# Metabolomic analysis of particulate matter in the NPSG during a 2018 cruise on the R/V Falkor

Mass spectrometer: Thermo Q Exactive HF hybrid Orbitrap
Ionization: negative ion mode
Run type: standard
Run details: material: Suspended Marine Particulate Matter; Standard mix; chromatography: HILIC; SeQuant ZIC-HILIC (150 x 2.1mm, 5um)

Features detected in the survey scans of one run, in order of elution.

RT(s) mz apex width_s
5 94.979 7.2e5 6
5 110.024 6.8e5 5
5 173.082 6.8e5 3
5 188.057 6.1e5 4
5 154.061 5.9e5 3
5 100.039 5.7e5 3
5 72.008 5.2e5 3
5 164.082 5.2e5 5
5 115.920 5.2e5 5
5 60.982 4.9e5 11
5 126.030 4.8e5 4
5 155.036 3.7e5 4
5 183.067 3.4e5 6
5 169.051 3.2e5 5
5 143.036 3.2e5 4
5 168.077 2.6e5 7
5 124.015 2.1e5 4
5 148.062 1.9e5 4
5 112.998 1.8e5 4
5 197.083 1.8e5 4
5 148.015 1.6e5 4
5 118.029 1.1e5 4
6 241.217 6.5e5 6
6 129.018 5.7e5 6
6 171.102 5.3e5 5
6 138.910 4.9e5 4
6 156.942 4.8e5 3
6 71.013 4.3e5 4
6 138.019 3.3e5 5
6 127.075 2.3e5 10
6 331.000 2.2e5 9
6 112.985 1.8e5 7
6 213.186 1.6e5 7
7 136.040 1.0e5 7
8 61.017 3.7e5 7
8 227.372 1.6e5 5
9 60.967 3.1e5 9
9 61.008 9.6e4 4
10 60.967 4.2e5 9
10 195.905 1.7e5 34
10 169.086 1.2e5 8
11 84.027 8.9e4 9
13 185.154 2.0e5 44
13 117.091 1.8e5 25
13 227.093 1.2e5 61
13 229.108 1.1e5 9
13 125.060 9.8e4 24
14 210.059 2.4e5 21
14 105.959 2.2e5 52
14 227.367 1.8e5 7
14 60.979 1.3e5 8
14 165.077 1.1e5 5
15 107.043 6.3e5 4
15 61.017 5.0e5 8
15 60.869 4.6e5 12
15 92.049 1.2e5 21
16 61.036 1.9e5 15
16 301.166 1.1e5 11
17 158.007 1.5e5 7
17 200.173 8.8e4 7
18 61.003 2.7e5 15
18 214.080 2.0e5 13
18 375.203 1.2e5 10
18 239.140 1.2e5 6
18 157.086 1.0e5 36
19 331.177 1.3e5 20
19 275.151 1.1e5 10
21 257.140 1.1e5 11
22 169.086 8.8e4 7
23 68.013 7.0e5 6
23 98.024 3.0e5 6
23 317.161 2.8e5 25
23 227.360 1.9e5 11
23 135.067 1.7e5 5
23 165.077 1.5e5 6
23 202.073 1.4e5 5
23 102.055 1.1e5 23
23 216.854 1.1e5 9
23 135.055 1.1e5 5
23 191.093 1.1e5 6
24 333.156 2.9e5 127
24 215.074 2.2e5 32
24 152.046 1.4e5 5
24 113.035 1.2e5 4
24 139.050 8.6e4 7
24 127.050 8.0e4 9
24 60.870 4.4e5 12
24 60.957 3.0e5 20
24 373.187 1.1e5 11
24 158.008 8.2e4 4
25 69.008 2.0e5 5
25 245.140 1.3e5 24
26 214.080 2.1e5 9
26 303.145 1.3e5 25
26 215.165 8.5e4 10
27 60.957 2.3e5 13
27 213.088 1.3e5 12
28 166.054 7.5e5 79
28 261.135 1.1e5 17
29 127.075 1.1e5 13
